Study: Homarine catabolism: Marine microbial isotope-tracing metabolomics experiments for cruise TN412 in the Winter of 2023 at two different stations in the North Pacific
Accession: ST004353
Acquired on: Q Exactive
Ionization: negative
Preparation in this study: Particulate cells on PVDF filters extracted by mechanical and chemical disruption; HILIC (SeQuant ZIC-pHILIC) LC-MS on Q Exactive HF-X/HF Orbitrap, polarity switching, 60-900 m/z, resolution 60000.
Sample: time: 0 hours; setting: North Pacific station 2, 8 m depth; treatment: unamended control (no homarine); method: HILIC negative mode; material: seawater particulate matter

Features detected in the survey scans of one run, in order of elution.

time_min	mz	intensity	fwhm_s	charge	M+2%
8.47	211.912	6.4e4	5	-	-
8.47	72.008	4.0e4	19	-	-
8.48	84.044	5.3e4	36	-	-
8.50	90.009	4.1e5	5	-	-
8.50	108.019	3.8e5	5	-	-
8.50	189.078	3.0e5	5	-	-
8.50	200.094	2.9e5	3	-	-
8.50	179.057	2.7e5	5	-	-
8.50	149.046	2.6e5	5	-	-
8.50	172.062	2.6e5	4	-	-
8.50	108.056	2.5e5	5	-	-
8.50	160.062	2.1e5	4	-	-
8.50	202.073	2.1e5	4	-	-
8.50	161.046	2.0e5	4	-	-
8.50	84.019	2.0e5	5	-	-
8.50	225.089	1.7e5	4	-	-
8.50	94.040	1.6e5	6	-	-
8.50	174.078	1.6e5	5	-	-
8.50	173.046	1.6e5	5	-	-
8.50	184.062	1.6e5	5	-	-
8.50	151.062	1.6e5	4	-	-
8.50	180.957	1.3e5	5	-	-
8.50	203.093	1.3e5	6	-	-
8.50	191.093	1.3e5	5	-	-
8.50	117.020	1.1e5	3	-	-
8.50	178.062	1.1e5	7	-	-
8.50	145.983	1.1e5	3	-	-
8.50	137.046	1.1e5	4	-	-
8.50	156.056	1.1e5	6	-	-
8.50	149.082	1.0e5	4	-	-
8.50	140.965	9.1e4	4	-	-
8.50	205.073	8.6e4	4	-	-
8.50	72.992	8.3e4	6	-	-
8.50	123.067	7.7e4	16	-	-
8.50	61.027	7.3e4	18	-	-
8.50	115.050	6.5e4	13	-	-
8.50	237.089	6.1e4	6	-	-
8.50	114.935	5.5e4	21	-	-
8.50	99.055	4.4e4	6	-	-
8.51	173.083	2.9e5	5	-	-
8.51	162.067	2.9e5	5	-	-
8.51	119.024	2.6e5	4	-	-
8.51	198.078	2.5e5	5	-	-
8.51	133.040	2.3e5	5	-	-
8.51	89.013	1.7e5	7	-	-
8.51	268.925	1.6e5	6	-	-
8.51	185.083	1.5e5	5	-	-
8.51	174.067	1.4e5	4	-	-
8.51	216.089	1.4e5	5	-	-
8.51	133.059	1.4e5	5	-	-
8.51	228.089	1.4e5	5	-	-
8.51	201.078	1.4e5	5	-	-
8.51	158.046	1.2e5	5	-	-
8.51	506.833	1.1e5	30	-	-
8.51	156.942	1.1e5	5	-	-
8.51	188.057	8.9e4	4	-	-
8.51	222.915	8.6e4	5	-	-
8.51	143.035	6.9e4	3	-	-
8.51	242.104	6.7e4	5	-	-
8.51	272.019	4.7e4	57	-	-
8.53	76.969	4.7e5	8	-	-
8.53	148.112	4.5e4	107	-	-
8.53	61.006	4.4e4	9	-	-
8.54	101.980	4.6e4	55	-	-
8.56	115.039	6.2e4	31	-	-
8.58	284.268	5.2e4	9	-	-
8.59	61.002	2.4e5	4	-	-
8.61	255.982	4.3e4	11	-	-
8.62	61.028	4.7e4	9	-	-
8.64	76.987	1.0e5	16	-	-
8.64	96.984	4.2e4	32	-	-
8.65	212.017	5.0e4	29	-	-
8.71	96.976	1.3e5	241	-	-
8.71	119.048	4.2e4	11	-	-
8.71	199.062	4.0e4	5	-	-
8.73	78.966	4.2e4	11	-	-
8.78	347.886	1.1e5	20	-	-
8.78	157.012	4.2e4	9	-	-
8.78	212.132	4.1e4	23	-	-
8.79	180.052	1.0e5	12	-	-
8.79	242.078	4.8e4	9	-	-
8.79	61.004	4.4e4	23	-	-
8.81	367.882	1.2e5	18	-	-
8.81	173.092	5.7e4	18	-	-
8.81	283.630	4.0e4	42	-	-
8.84	61.017	2.6e5	9	-	-
8.85	144.056	4.6e5	4	-	-
8.85	177.078	4.5e5	4	-	-
8.85	119.024	4.4e5	4	-	-
8.85	108.056	4.3e5	4	-	-
8.85	184.062	4.3e5	4	-	-
8.85	124.051	4.3e5	8	-	-
8.85	225.089	4.2e5	4	-	-
8.85	149.046	4.1e5	4	-	-
8.85	134.071	4.1e5	4	-	-
8.85	90.970	4.0e5	7	-	-
8.85	160.062	3.9e5	4	-	-
8.85	133.040	3.8e5	4	-	-
8.85	198.078	3.6e5	4	-	-
8.85	110.035	3.6e5	9	-	-
8.85	138.066	3.6e5	8	-	-
8.85	93.008	3.5e5	4	-	-
8.85	161.046	3.2e5	4	-	-
8.85	160.051	3.1e5	4	-	-
8.85	97.040	3.0e5	7	-	-
8.85	111.055	3.0e5	12	-	-
8.85	84.019	3.0e5	4	-	-
8.85	94.040	3.0e5	6	-	-
8.85	201.078	2.9e5	4	-	-
8.85	187.062	2.9e5	4	-	-
8.85	216.089	2.8e5	4	-	-
8.85	178.062	2.8e5	4	-	-
8.85	158.046	2.8e5	5	-	-
8.85	116.024	2.7e5	5	-	-
8.85	146.035	2.7e5	4	-	-
8.85	161.082	2.5e5	4	-	-
8.85	117.020	2.5e5	7	-	-
8.85	67.029	2.5e5	7	-	-
8.85	185.083	2.5e5	4	-	-
8.85	190.073	2.5e5	5	-	-
8.85	104.024	2.4e5	4	-	-
8.85	174.067	2.4e5	4	-	-
8.85	173.046	2.3e5	4	-	-
8.85	158.072	2.2e5	4	-	-
8.85	111.019	2.1e5	4	-	-
8.85	191.093	2.1e5	4	-	-
8.85	125.035	2.1e5	7	-	-
8.85	183.067	2.1e5	4	-	-
8.85	222.915	2.1e5	6	-	-
8.85	166.062	2.1e5	6	-	-
8.85	228.089	2.0e5	6	-	-
8.85	174.078	1.9e5	4	-	-
8.85	164.082	1.9e5	4	-	-
8.85	268.925	1.8e5	4	-	-
8.85	151.062	1.8e5	7	-	-
8.85	205.073	1.8e5	6	-	-
8.85	156.056	1.8e5	4	-	-
8.85	139.050	1.8e5	4	-	-
8.85	140.965	1.8e5	4	-	-
8.85	137.035	1.8e5	20	-	-
8.85	152.046	1.7e5	4	-	-
8.85	94.004	1.7e5	5	-	-
8.85	180.958	1.7e5	4	-	-
8.85	196.062	1.7e5	4	-	-
8.85	211.073	1.7e5	5	-	-
8.85	156.942	1.7e5	7	-	-
8.85	199.073	1.7e5	4	-	-
8.85	162.078	1.6e5	8	-	-
8.85	201.089	1.6e5	5	-	-
8.85	230.105	1.6e5	5	-	-
8.85	203.093	1.5e5	4	-	-
8.85	204.089	1.5e5	4	-	-
8.85	94.029	1.5e5	5	-	-
8.85	113.035	1.4e5	8	-	-
8.85	69.008	1.4e5	11	-	-
8.85	188.057	1.4e5	7	-	-
8.85	210.078	1.4e5	9	-	-
8.85	147.030	1.4e5	5	-	-
8.85	193.073	1.4e5	8	-	-
8.85	99.019	1.4e5	11	-	-
8.85	188.093	1.4e5	4	-	-
8.85	169.051	1.4e5	4	-	-
8.85	140.046	1.4e5	6	-	-
8.85	143.036	1.4e5	5	-	-
8.85	164.046	1.3e5	7	-	-
8.85	119.060	1.3e5	37	-	-
8.85	227.105	1.3e5	6	-	-
8.85	191.057	1.3e5	4	-	-
8.85	149.082	1.3e5	8	-	-
8.85	223.074	1.3e5	6	-	-
8.85	158.035	1.3e5	6	-	-
8.85	243.100	1.3e5	7	-	-
8.85	145.983	1.3e5	9	-	-
8.85	237.089	1.3e5	6	-	-
8.85	98.035	1.3e5	6	-	-
8.85	135.030	1.2e5	4	-	-
8.85	241.084	1.2e5	7	-	-
8.85	176.046	1.2e5	5	-	-
8.85	127.050	1.2e5	7	-	-
8.85	155.035	1.2e5	5	-	-
8.85	239.105	1.2e5	7	-	-
8.85	246.930	1.2e5	6	-	-
8.85	165.077	1.2e5	9	-	-
8.85	146.046	1.1e5	8	-	-
8.85	257.116	1.1e5	7	-	-
8.85	117.045	1.1e5	6	-	-
8.85	112.039	1.1e5	3	-	-
8.85	142.040	1.1e5	7	-	-
8.85	150.030	1.1e5	9	-	-
8.85	200.057	1.0e5	7	-	-
8.85	218.105	1.0e5	8	-	-
8.85	176.082	1.0e5	7	-	-
8.85	242.105	1.0e5	8	-	-
8.85	215.094	1.0e5	7	-	-
8.85	114.019	1.0e5	32	-	-
8.85	72.992	9.8e4	9	-	-
8.85	110.071	9.4e4	6	-	-
8.85	255.100	9.1e4	7	-	-
8.85	151.051	9.0e4	10	-	-
8.85	176.057	8.7e4	7	-	-
8.85	110.024	8.7e4	6	-	-
8.85	172.051	8.4e4	8	-	-
8.85	154.061	8.2e4	5	-	-
8.85	185.046	7.9e4	8	-	-
8.85	199.062	7.9e4	5	-	-
8.85	79.029	7.7e4	6	-	-
8.85	87.008	7.6e4	27	-	-
8.85	187.098	7.5e4	6	-	-
8.85	197.083	7.2e4	8	-	-
8.85	93.018	7.1e4	8	-	-
8.85	99.055	6.8e4	7	-	-
8.85	336.889	6.4e4	7	-	-
8.85	115.050	6.1e4	19	-	-
8.85	119.048	6.0e4	6	-	-
8.85	85.040	5.9e4	6	-	-
8.85	312.902	5.8e4	20	-	-
8.85	176.094	5.3e4	9	-	-
8.85	220.084	4.9e4	7	-	-
8.85	153.030	4.8e4	9	-	-
8.85	96.044	4.4e4	7	-	-
8.85	100.003	4.2e4	5	-	-
8.87	138.030	7.2e4	7	-	-
8.87	137.071	5.0e4	16	-	-
8.87	165.041	4.2e4	8	-	-
8.89	122.071	9.4e4	7	-	-
8.89	377.983	6.1e4	29	-	-
8.90	168.049	9.9e4	167	-	-
8.90	328.880	4.4e4	12	-	-
8.90	109.005	4.3e4	7	-	-
8.92	61.001	2.8e5	15	-	-
8.93	160.097	5.5e4	11	-	-
8.95	409.867	4.4e4	21	-	-
8.96	95.979	1.9e5	217	-	-
8.96	101.023	4.8e4	23	-	-
8.96	103.998	4.2e4	37	-	-
9.02	172.957	2.3e5	44	-	-
9.02	133.015	4.8e4	7	-	-
9.04	76.003	5.4e4	17	-	-
9.06	150.041	3.3e5	12	-	-
9.06	154.947	1.1e5	23	-	-
9.06	194.905	7.2e4	39	-	-
9.06	93.045	6.4e4	27	-	-
9.06	171.138	4.1e4	11	-	-
9.07	172.023	6.5e4	11	-	-
9.07	336.889	4.2e4	7	-	-
9.10	102.055	1.7e5	37	-	-
9.10	212.017	6.2e4	18	-	-
9.10	72.008	5.5e4	32	-	-
9.10	95.975	5.1e4	79	-	-
9.10	112.039	4.8e4	8	-	-
9.10	77.968	4.4e4	26	-	-
9.12	418.866	4.1e4	17	-	-
9.13	61.027	6.5e4	25	-	-
9.18	76.990	4.2e4	17	-	-
9.19	175.062	4.5e5	7	-	-
9.19	172.062	3.4e5	6	-	-
9.19	173.083	3.2e5	4	-	-
9.19	119.024	3.0e5	5	-	-
9.19	200.094	2.8e5	6	-	-
9.19	135.067	2.6e5	4	-	-
9.19	133.040	2.3e5	9	-	-
9.19	89.013	2.0e5	17	-	-
9.19	202.073	2.0e5	7	-	-
9.19	160.051	1.9e5	11	-	-
9.19	184.062	1.8e5	6	-	-
9.19	225.089	1.8e5	6	-	-
9.19	174.078	1.5e5	4	-	-
9.19	161.082	1.4e5	6	-	-
9.19	268.925	1.4e5	5	-	-
9.19	191.093	1.4e5	8	-	-
9.19	174.067	1.3e5	9	-	-
9.19	158.046	1.2e5	13	-	-
9.19	160.062	1.2e5	18	-	-
9.19	179.057	1.2e5	5	-	-
9.19	110.043	1.1e5	14	-	-
9.19	255.100	1.1e5	13	-	-
9.19	115.029	1.0e5	10	-	-
9.19	166.062	9.5e4	26	-	-
9.19	151.062	9.2e4	6	-	-
9.19	148.062	9.1e4	25	-	-
9.19	178.061	9.1e4	7	-	-
9.19	239.105	8.9e4	7	-	-
9.19	204.089	8.8e4	6	-	-
9.19	242.104	8.6e4	8	-	-
9.19	222.915	8.5e4	7	-	-
9.19	151.050	8.4e4	5	-	-
9.19	243.100	8.3e4	7	-	-
9.19	159.030	6.5e4	8	-	-
9.19	172.070	5.8e4	7	-	-
9.19	182.047	5.3e4	7	-	-
9.19	241.084	5.2e4	15	-	-
9.19	224.094	5.2e4	14	-	-
9.19	187.073	5.2e4	6	-	-
9.19	149.054	5.1e4	9	-	-
9.21	253.093	9.0e4	14	-	-
9.23	214.081	1.5e5	137	-	-
9.23	165.894	1.2e5	9	-	-
9.23	146.035	1.2e5	26	-	-
9.23	163.896	1.1e5	9	-	-
9.23	210.078	1.0e5	19	-	-
9.23	230.105	8.3e4	6	-	-
9.23	184.967	4.5e4	10	-	-
9.23	199.062	4.4e4	5	-	-
9.24	146.071	2.4e5	23	-	-
9.24	144.056	2.4e5	13	-	-
9.24	167.057	1.5e5	164	-	-
9.24	213.089	1.1e5	10	-	-
9.24	140.977	7.4e4	5	-	-
9.24	169.051	6.9e4	14	-	-
9.24	226.073	5.5e4	10	-	-
9.24	147.056	5.4e4	5	-	-
9.24	256.236	5.3e4	29	-	-
9.24	71.013	4.9e4	33	-	-
9.26	61.003	1.4e5	7	-	-
9.26	290.848	6.3e4	7	-	-
9.27	115.075	1.6e5	160	-	-
9.27	110.024	4.4e4	13	-	-
9.30	82.029	4.3e5	75	-	-
9.32	61.017	2.7e5	4	-	-
9.32	308.676	1.7e5	12	-	-
9.32	61.998	1.0e5	211	-	-
9.32	224.875	9.2e4	34	-	-
9.32	80.877	9.2e4	8	-	-
9.32	169.097	6.9e4	10	-	-
9.32	78.881	6.6e4	8	-	-
9.33	151.025	1.6e5	10	-	-
9.33	386.642	9.2e4	15	-	-
9.33	61.027	8.7e4	27	-	-
9.33	222.817	8.3e4	8	-	-
9.33	61.036	6.9e4	83	-	-
9.33	226.873	6.8e4	13	-	-
9.35	61.115	1.9e5	42	-	-
9.35	305.680	8.0e4	10	-	-
9.35	215.009	7.8e4	25	-	-
9.35	184.007	5.5e4	11	-	-
9.35	226.903	5.3e4	16	-	-
9.37	388.640	1.7e5	17	-	-
9.37	117.091	1.0e5	39	-	-
9.38	390.637	1.0e5	17	-	-
9.38	200.057	5.4e4	7	-	-
9.40	492.546	9.3e4	17	-	-
9.41	61.017	4.0e5	5	-	-
9.41	80.954	7.7e4	14	-	-
9.41	143.920	6.6e4	14	-	-
9.41	208.110	5.0e4	4	-	-
9.43	188.939	3.0e5	6	-	-
9.43	375.605	2.9e5	7	-	-
9.43	294.689	2.6e5	7	-	-
9.43	228.932	2.5e5	4	-	-
9.43	296.687	2.5e5	4	-	-
9.43	377.603	2.3e5	8	-	-
9.43	298.686	1.0e5	15	-	-
9.43	84.019	9.9e4	9	-	-
9.43	162.078	6.8e4	6	-	-
9.43	129.091	6.7e4	39	-	-
9.43	193.073	5.3e4	19	-	-
9.44	160.842	1.7e5	17	-	-
9.46	260.741	3.5e5	13	-	-
9.46	301.683	1.0e5	21	-	-
9.46	158.844	1.0e5	15	-	-
9.46	78.930	6.8e4	22	-	-
9.48	302.683	2.9e5	30	-	-
9.48	286.731	1.6e5	17	-	-
9.48	303.681	1.1e5	31	-	-
9.48	162.840	8.8e4	13	-	-
9.48	245.808	7.7e4	14	-	-
9.48	282.735	6.8e4	20	-	-
9.48	138.030	5.1e4	6	-	-
9.49	178.843	4.0e5	21	-	-
9.49	180.841	3.8e5	20	-	-
9.49	265.922	1.3e5	9	-	-
9.49	218.896	8.4e4	18	-	-
9.51	252.884	3.0e5	22	-	-
9.51	61.998	1.4e5	17	-	-
9.51	212.018	5.0e4	10	-	-
9.52	284.733	2.1e5	18	-	-
9.52	300.685	1.2e5	26	-	-
9.52	118.910	1.1e5	28	-	-
9.52	332.860	6.8e4	14	-	-
9.52	179.844	5.5e4	10	-	-
9.52	348.732	4.7e4	8	-	-
9.54	254.882	3.1e5	21	-	-
9.54	120.908	9.4e4	28	-	-
9.54	490.548	7.7e4	18	-	-
9.56	115.039	6.6e4	24	-	-
9.57	61.001	4.7e5	34	-	-
9.57	288.789	8.2e4	27	-	-
9.57	283.637	4.3e4	56	-	-
9.57	123.970	4.0e4	15	-	-
9.59	80.964	3.8e5	118	-	-
9.59	306.678	3.1e5	35	-	-
9.59	412.148	6.4e4	8	-	-
9.60	305.680	7.5e4	17	-	-
9.60	80.877	7.3e4	8	-	-
9.60	95.060	5.0e4	14	-	-
9.60	328.782	4.9e4	10	-	-
9.62	226.873	7.4e4	14	-	-
9.62	78.954	5.4e4	5	-	-
9.65	304.680	3.8e5	36	-	-
9.65	210.059	7.5e4	9	-	-
